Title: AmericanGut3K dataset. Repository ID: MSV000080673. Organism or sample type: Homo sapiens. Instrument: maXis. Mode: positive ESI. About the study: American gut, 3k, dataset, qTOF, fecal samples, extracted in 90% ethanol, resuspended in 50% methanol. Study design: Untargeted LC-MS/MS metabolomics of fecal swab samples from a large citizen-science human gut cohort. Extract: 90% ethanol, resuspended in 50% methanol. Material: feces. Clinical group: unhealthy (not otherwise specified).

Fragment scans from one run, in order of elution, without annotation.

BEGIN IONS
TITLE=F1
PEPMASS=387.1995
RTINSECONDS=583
80.9483 6
243.1082 5
296.8513 8
340.9041 8
341.2016 26
342.1914 6
347.1495 6
371.2237 5
385.2519 37
385.2964 18
387.2000 100
END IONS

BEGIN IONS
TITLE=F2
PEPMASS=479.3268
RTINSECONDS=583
87.0447 5
98.9850 98
133.0869 5
135.0134 6
201.9092 5
267.1731 13
311.1436 6
413.3365 6
435.3589 19
436.3633 11
437.3572 5
443.6804 6
461.2866 5
479.3236 100
END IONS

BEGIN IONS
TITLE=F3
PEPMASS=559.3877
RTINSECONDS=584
87.0453 12
98.9855 5
124.0878 49
157.1007 4
158.0362 6
183.0649 5
261.1722 6
296.6860 5
437.1966 4
457.2746 7
463.3871 5
515.3218 10
557.3699 5
559.3815 100
END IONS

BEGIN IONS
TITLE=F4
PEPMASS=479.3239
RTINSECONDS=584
87.0035 3
98.9844 92
267.1792 7
311.1415 12
313.1242 4
317.2180 4
365.1638 5
370.9745 3
435.3566 23
437.3479 3
461.2584 5
477.3922 6
479.3223 100
END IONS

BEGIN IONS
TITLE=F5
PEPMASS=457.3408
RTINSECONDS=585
81.0700 7
94.0660 5
101.0583 6
110.8978 4
166.0909 4
171.0204 11
184.1332 5
190.8956 6
289.1533 5
299.3306 7
354.2352 5
412.2638 5
455.3270 4
457.3434 100
END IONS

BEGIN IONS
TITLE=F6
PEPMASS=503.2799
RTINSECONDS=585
84.0843 14
109.0992 8
184.0028 6
259.1155 9
444.9574 6
457.2754 18
458.2850 8
459.2709 9
499.3993 5
499.8578 6
500.2482 9
501.2827 7
501.3448 44
503.2829 100
END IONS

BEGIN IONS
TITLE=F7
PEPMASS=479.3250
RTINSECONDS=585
85.0271 4
93.0717 3
98.9842 59
116.9964 11
124.9385 9
238.2523 5
267.1705 11
269.1707 4
285.1859 5
311.1288 15
435.3604 12
436.3723 5
477.4214 4
479.3229 100
END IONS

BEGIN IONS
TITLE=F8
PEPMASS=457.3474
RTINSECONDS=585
118.0874 4
119.0865 4
153.1276 9
187.0396 7
322.0399 5
327.1875 3
381.2585 3
423.2903 5
454.3187 3
455.2982 3
455.3443 3
455.3914 3
457.3419 100
END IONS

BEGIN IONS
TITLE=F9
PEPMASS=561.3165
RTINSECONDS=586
96.0445 5
111.9131 8
123.1181 5
124.0877 24
241.1939 5
310.3094 22
327.3372 10
333.2338 5
435.3558 4
515.3201 24
558.3455 5
559.3824 89
559.5158 20
561.3235 100
END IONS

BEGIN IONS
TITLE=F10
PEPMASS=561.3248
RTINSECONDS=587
124.0885 14
183.0672 6
227.1844 4
282.2843 10
307.2386 5
310.3097 13
312.3365 6
315.2916 4
435.3525 4
490.9327 6
515.3120 11
559.3848 100
559.5258 9
561.3265 92
END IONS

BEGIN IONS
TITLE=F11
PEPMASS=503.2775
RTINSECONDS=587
75.1010 4
81.0683 4
178.9066 5
297.2222 4
369.2373 4
379.2612 6
412.2816 6
457.2744 10
457.8385 4
458.2844 7
501.2874 12
501.3263 6
501.3736 8
503.2832 100
END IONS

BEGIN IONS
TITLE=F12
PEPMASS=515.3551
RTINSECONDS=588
139.0770 7
217.1207 7
232.1281 5
283.2677 4
284.2701 8
395.2440 5
435.3700 5
457.0264 8
469.3033 9
512.3867 9
512.5020 22
513.2910 6
513.3838 10
515.3533 100
END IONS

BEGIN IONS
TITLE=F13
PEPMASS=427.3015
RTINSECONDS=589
87.0435 8
121.1032 8
149.0980 6
161.0846 7
165.0891 6
173.1343 7
177.0946 6
200.1999 7
203.1057 5
207.1033 5
338.2196 5
425.2888 8
425.3185 10
427.3040 100
END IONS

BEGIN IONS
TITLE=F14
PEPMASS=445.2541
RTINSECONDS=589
144.1408 11
153.1674 9
259.1736 10
349.7735 23
399.2324 8
399.3519 7
403.0248 16
403.7466 10
443.1342 17
443.2758 22
443.3370 100
443.3912 7
END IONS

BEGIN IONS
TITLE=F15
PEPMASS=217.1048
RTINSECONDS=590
158.1406 5
198.1883 10
217.1059 100
END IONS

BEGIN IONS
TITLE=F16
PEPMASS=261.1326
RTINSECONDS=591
244.1187 5
261.1318 100
END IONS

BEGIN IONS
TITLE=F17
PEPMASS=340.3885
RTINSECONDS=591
121.1018 7
184.1674 9
191.1802 6
220.1619 5
236.2332 8
303.3049 5
321.3018 6
325.1014 8
340.3927 100
END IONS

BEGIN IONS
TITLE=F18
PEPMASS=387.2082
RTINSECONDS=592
87.0529 24
291.9661 20
297.3381 18
322.3181 22
341.1853 15
341.2123 18
342.2017 13
385.2544 100
385.3232 18
END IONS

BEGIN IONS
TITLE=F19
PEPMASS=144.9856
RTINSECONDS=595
103.9519 4
121.9672 100
123.9716 4
131.9619 30
144.9854 26
END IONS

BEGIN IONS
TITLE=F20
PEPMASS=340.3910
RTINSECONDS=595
95.0767 5
111.1173 6
150.1360 6
167.1471 10
296.3328 6
321.3097 5
338.3041 4
338.3440 18
340.3945 100
END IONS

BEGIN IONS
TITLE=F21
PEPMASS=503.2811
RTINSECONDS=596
90.9762 4
124.1230 4
147.1156 3
181.1636 5
264.2711 6
265.2711 3
304.3039 5
311.2969 5
337.0113 4
400.2411 5
457.2851 6
501.3345 12
501.3682 9
503.2821 100
END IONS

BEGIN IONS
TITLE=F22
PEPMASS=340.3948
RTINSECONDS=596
137.0228 6
141.0932 4
199.2027 5
290.1183 4
296.1278 4
321.3123 4
338.2223 3
338.3277 5
338.3710 4
340.3940 100
END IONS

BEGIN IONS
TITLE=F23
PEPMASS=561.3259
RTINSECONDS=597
116.0792 7
124.0889 14
262.2519 10
264.2673 49
283.2749 7
515.3317 7
517.3221 8
541.5572 7
546.5224 21
547.5116 9
557.3965 7
559.3824 93
559.5095 11
561.3291 100
END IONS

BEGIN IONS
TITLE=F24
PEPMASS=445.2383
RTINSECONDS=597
84.0896 5
122.1005 4
274.1922 3
276.9691 3
340.0480 4
387.2009 3
399.1471 3
399.2370 31
443.3053 20
443.3435 9
445.2411 100
END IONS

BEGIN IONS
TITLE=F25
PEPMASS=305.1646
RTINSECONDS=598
87.0450 59
113.0610 59
270.2054 100
303.1462 76
303.1719 39
END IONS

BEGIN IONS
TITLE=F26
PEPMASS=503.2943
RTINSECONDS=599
86.0969 33
184.0773 42
239.1505 50
264.2702 36
360.9914 37
400.2343 39
457.2749 86
458.2780 84
458.3331 41
463.0026 41
489.4813 39
500.3217 36
501.2500 34
501.3428 100
END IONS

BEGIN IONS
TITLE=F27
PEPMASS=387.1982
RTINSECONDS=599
149.1190 7
168.0686 5
182.0738 6
218.0970 6
283.1630 9
319.1526 8
324.3247 6
339.3322 6
340.1157 6
341.1940 12
385.1758 7
385.2557 37
385.2842 17
387.1979 100
END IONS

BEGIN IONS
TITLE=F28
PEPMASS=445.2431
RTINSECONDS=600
147.0759 6
186.1577 9
265.1656 5
275.1120 5
335.1826 4
399.2348 20
400.2534 5
409.2890 4
411.2539 4
443.2462 5
443.2966 29
443.3311 30
443.3778 4
445.2396 100
END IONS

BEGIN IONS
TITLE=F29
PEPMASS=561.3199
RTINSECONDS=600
124.0889 15
168.0786 7
252.2666 7
262.2543 12
264.2725 20
282.2792 5
310.3193 8
515.3185 6
546.5197 9
546.5688 5
558.5056 5
559.3813 68
559.5135 27
561.3246 100
END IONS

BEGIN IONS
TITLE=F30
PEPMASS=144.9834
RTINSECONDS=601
77.0007 7
121.9667 100
122.9686 6
123.9651 3
131.9612 21
144.9820 50
END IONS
